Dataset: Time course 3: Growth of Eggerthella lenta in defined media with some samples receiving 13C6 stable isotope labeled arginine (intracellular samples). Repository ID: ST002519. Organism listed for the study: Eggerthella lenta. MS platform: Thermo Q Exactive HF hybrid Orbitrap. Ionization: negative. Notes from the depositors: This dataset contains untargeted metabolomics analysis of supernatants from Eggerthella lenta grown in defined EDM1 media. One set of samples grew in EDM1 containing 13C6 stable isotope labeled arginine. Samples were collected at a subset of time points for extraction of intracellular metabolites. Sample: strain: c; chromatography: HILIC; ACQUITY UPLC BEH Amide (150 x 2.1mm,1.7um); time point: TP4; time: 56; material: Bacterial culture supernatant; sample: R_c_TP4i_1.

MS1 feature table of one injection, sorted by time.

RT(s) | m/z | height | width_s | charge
255 | 241.9706 | 1.2e4 | 7 | -
256 | 352.8816 | 1.5e4 | 40 | -
256 | 232.8591 | 1.4e4 | 34 | -
256 | 117.0558 | 1.3e4 | 48 | -
256 | 187.8119 | 1.1e4 | 4 | -
257 | 231.8711 | 1.6e4 | 22 | -
257 | 220.8731 | 1.1e4 | 15 | -
257 | 417.8551 | 1.1e4 | 7 | -
257 | 164.0354 | 9.9e3 | 14 | -
257 | 83.0252 | 9.8e3 | 49 | -
259 | 146.9054 | 1.9e4 | 8 | -
259 | 187.8152 | 1.7e4 | 12 | -
259 | 163.9083 | 1.2e4 | 10 | -
259 | 178.0511 | 1.2e4 | 26 | -
259 | 241.8283 | 1.4e4 | 11 | -
259 | 235.8608 | 1.0e4 | 8 | -
260 | 214.9371 | 2.5e4 | 12 | -
260 | 193.9109 | 1.1e4 | 13 | -
260 | 257.9136 | 9.8e3 | 12 | -
261 | 241.9669 | 1.5e4 | 12 | -
262 | 210.8676 | 1.5e4 | 16 | -
262 | 102.9335 | 1.1e4 | 8 | -
262 | 90.9882 | 5.2e4 | 7 | -
262 | 447.1347 | 5.2e4 | 7 | 1
262 | 212.0202 | 2.0e4 | 12 | -
262 | 294.8967 | 1.8e4 | 28 | -
262 | 241.8325 | 1.6e4 | 12 | -
262 | 190.9384 | 1.5e4 | 9 | -
262 | 367.8584 | 1.0e4 | 26 | -
263 | 112.9648 | 2.5e4 | 17 | -
263 | 214.8252 | 2.0e4 | 14 | -
263 | 190.8826 | 1.9e4 | 14 | -
264 | 265.8775 | 6.4e4 | 92 | -
264 | 185.8960 | 2.3e4 | 60 | -
264 | 62.9854 | 1.2e4 | 19 | -
264 | 118.9267 | 1.2e4 | 5 | -
265 | 146.9415 | 1.6e4 | 7 | -
265 | 146.9453 | 1.1e4 | 13 | -
265 | 357.8807 | 1.0e4 | 14 | -
265 | 207.0512 | 1.0e4 | 10 | -
265 | 365.8495 | 9.8e3 | 22 | -
266 | 140.9861 | 5.5e4 | 7 | -
266 | 146.9713 | 2.3e4 | 21 | -
268 | 213.0731 | 1.1e4 | 8 | -
268 | 119.0170 | 1.2e4 | 23 | -
268 | 379.8658 | 1.1e4 | 43 | -
268 | 150.9162 | 1.1e4 | 20 | -
270 | 134.0473 | 1.3e5 | 8 | -
270 | 61.9971 | 4.8e4 | 13 | -
270 | 218.8764 | 2.9e4 | 37 | -
270 | 103.0038 | 1.9e4 | 30 | -
270 | 241.9142 | 1.6e4 | 68 | -
270 | 188.0930 | 1.4e4 | 4 | -
270 | 289.8860 | 1.3e4 | 5 | -
270 | 350.8683 | 1.2e4 | 19 | -
270 | 231.9962 | 1.2e4 | 32 | -
270 | 157.9313 | 1.1e4 | 17 | -
270 | 118.9264 | 1.1e4 | 7 | -
270 | 339.2001 | 9.9e3 | 7 | -
272 | 216.8835 | 2.3e4 | 12 | -
272 | 149.9132 | 1.9e4 | 38 | -
272 | 256.8935 | 1.5e4 | 55 | -
272 | 118.0047 | 1.2e4 | 28 | -
272 | 150.9345 | 1.1e4 | 24 | -
272 | 270.9914 | 1.1e4 | 8 | -
272 | 160.0617 | 1.1e4 | 5 | -
272 | 224.9025 | 1.0e4 | 6 | -
272 | 120.8988 | 1.0e4 | 6 | -
273 | 61.9791 | 4.9e4 | 11 | -
273 | 124.9840 | 2.7e4 | 31 | -
273 | 190.8886 | 2.2e4 | 66 | -
273 | 190.9183 | 1.9e4 | 36 | -
273 | 144.0456 | 1.8e4 | 4 | -
273 | 60.4752 | 1.8e4 | 46 | -
273 | 241.8845 | 1.6e4 | 8 | -
273 | 187.8512 | 1.2e4 | 15 | -
273 | 192.8905 | 1.1e4 | 7 | -
273 | 210.8843 | 1.1e4 | 25 | -
273 | 296.8924 | 1.0e4 | 9 | -
273 | 214.8214 | 3.4e4 | 5 | -
273 | 213.9169 | 3.3e4 | 31 | -
273 | 190.8789 | 3.1e4 | 13 | -
273 | 146.9054 | 2.4e4 | 5 | -
273 | 241.8289 | 2.2e4 | 4 | -
273 | 212.0171 | 2.1e4 | 31 | -
273 | 127.0765 | 1.8e4 | 7 | -
273 | 146.9688 | 1.2e4 | 4 | -
273 | 212.0635 | 1.2e4 | 16 | -
273 | 102.9336 | 1.1e4 | 31 | -
273 | 216.8184 | 1.0e4 | 45 | -
275 | 251.0596 | 1.4e4 | 52 | -
276 | 61.9976 | 4.0e4 | 6 | -
276 | 314.8178 | 1.3e4 | 5 | -
276 | 134.8943 | 1.2e4 | 3 | -
276 | 221.8748 | 1.1e4 | 6 | -
276 | 189.9058 | 1.1e4 | 28 | -
276 | 210.0595 | 1.0e4 | 5 | -
276 | 168.9896 | 1.0e4 | 10 | -
277 | 144.9235 | 1.1e5 | 36 | -
277 | 140.9862 | 4.7e4 | 8 | -
277 | 246.8954 | 1.2e4 | 7 | -
277 | 235.0824 | 1.0e5 | 6 | 1
277 | 292.8965 | 8.8e4 | 49 | -
277 | 298.0782 | 2.8e4 | 6 | -
277 | 112.9881 | 2.7e4 | 11 | -
278 | 166.8918 | 2.2e4 | 62 | -
279 | 199.0284 | 1.8e4 | 6 | -
280 | 161.8848 | 2.8e4 | 55 | -
280 | 146.9708 | 2.6e4 | 17 | -
280 | 209.0669 | 2.2e4 | 6 | -
280 | 112.9905 | 1.3e4 | 8 | -
280 | 105.0173 | 1.2e4 | 37 | -
280 | 385.8737 | 1.1e4 | 18 | -
281 | 186.9057 | 1.2e4 | 43 | -
281 | 95.0252 | 1.2e4 | 47 | -
281 | 213.0732 | 1.1e4 | 6 | -
281 | 151.0071 | 1.0e4 | 4 | -
282 | 145.9418 | 8.8e4 | 33 | -
282 | 228.9047 | 3.1e4 | 45 | -
282 | 214.8205 | 3.0e4 | 8 | -
282 | 244.8971 | 2.1e4 | 44 | -
282 | 101.9520 | 1.6e4 | 67 | -
282 | 140.9861 | 5.3e4 | 7 | -
282 | 147.9420 | 4.2e4 | 56 | -
282 | 185.0126 | 2.6e4 | 6 | -
282 | 241.8328 | 2.1e4 | 18 | -
282 | 146.9691 | 1.4e4 | 10 | -
282 | 60.4761 | 1.4e4 | 44 | -
282 | 118.9269 | 1.4e4 | 50 | -
282 | 157.8720 | 1.2e4 | 42 | -
282 | 372.8398 | 1.1e4 | 20 | -
283 | 170.8842 | 8.3e4 | 66 | -
283 | 242.9001 | 4.0e4 | 15 | -
283 | 275.9062 | 3.8e4 | 128 | -
283 | 217.8779 | 2.8e4 | 22 | -
283 | 352.8532 | 1.8e4 | 20 | -
283 | 292.8703 | 1.3e4 | 46 | -
283 | 193.9109 | 1.3e4 | 22 | -
283 | 196.9219 | 1.2e4 | 32 | -
283 | 106.0095 | 1.1e4 | 76 | -
284 | 214.9371 | 3.3e4 | 34 | -
284 | 214.8682 | 2.1e4 | 69 | -
284 | 163.9137 | 1.4e4 | 19 | -
284 | 493.8197 | 1.1e4 | 11 | -
285 | 145.9418 | 1.0e5 | 37 | 1
285 | 186.8978 | 9.7e4 | 79 | -
285 | 213.8836 | 7.6e4 | 69 | -
285 | 226.9092 | 7.3e4 | 60 | -
285 | 163.9289 | 7.1e4 | 96 | -
285 | 61.9797 | 4.5e4 | 14 | -
285 | 190.8822 | 2.9e4 | 8 | -
285 | 190.9793 | 2.7e4 | 5 | -
285 | 324.8466 | 2.6e4 | 44 | -
285 | 206.9219 | 2.0e4 | 53 | -
285 | 187.8157 | 1.9e4 | 5 | -
285 | 355.8499 | 1.8e4 | 36 | -
285 | 178.9160 | 1.7e4 | 37 | -
285 | 211.9148 | 1.5e4 | 46 | -
285 | 136.0404 | 1.0e4 | 9 | -
285 | 306.8592 | 1.0e4 | 8 | -
285 | 85.9997 | 1.3e5 | 42 | -
285 | 122.8941 | 8.8e4 | 81 | -
285 | 103.9202 | 5.2e4 | 54 | -
285 | 159.8869 | 4.9e4 | 57 | -
285 | 209.9190 | 3.1e4 | 60 | -
285 | 214.9401 | 3.0e4 | 9 | -
285 | 182.9194 | 2.6e4 | 46 | -
285 | 113.0085 | 2.5e4 | 9 | -
285 | 112.9644 | 2.4e4 | 22 | -
285 | 212.1342 | 2.0e4 | 10 | -
285 | 187.8888 | 2.0e4 | 20 | -
285 | 190.9390 | 1.8e4 | 20 | -
285 | 190.9368 | 1.5e4 | 20 | -
285 | 89.9258 | 1.3e4 | 60 | -
286 | 306.0582 | 1.6e4 | 4 | -
286 | 343.8937 | 1.1e4 | 9 | -
286 | 122.0248 | 1.0e4 | 69 | -
286 | 321.8723 | 9.8e3 | 7 | -
287 | 140.9861 | 5.6e4 | 4 | -
287 | 370.8395 | 2.0e4 | 38 | -
287 | 100.9050 | 1.3e4 | 18 | -
287 | 216.8175 | 1.1e4 | 49 | -
287 | 314.8178 | 1.1e4 | 23 | -
288 | 111.0201 | 1.2e5 | 150 | -
288 | 180.9191 | 4.3e4 | 45 | -
288 | 353.8492 | 4.3e4 | 65 | -
288 | 338.8593 | 4.1e4 | 34 | -
288 | 236.9299 | 3.9e4 | 73 | -
288 | 334.8639 | 2.4e4 | 55 | -
288 | 124.9839 | 2.4e4 | 4 | -
288 | 155.8742 | 2.3e4 | 57 | -
288 | 263.9200 | 2.2e4 | 60 | -
288 | 385.8455 | 2.1e4 | 16 | -
288 | 187.9100 | 2.1e4 | 9 | -
288 | 484.7905 | 1.9e4 | 14 | -
288 | 223.9121 | 1.8e4 | 25 | -
288 | 241.9701 | 1.7e4 | 14 | -
288 | 357.8266 | 1.7e4 | 38 | -
288 | 260.9165 | 1.3e4 | 14 | -
288 | 116.0718 | 8.1e4 | 84 | -
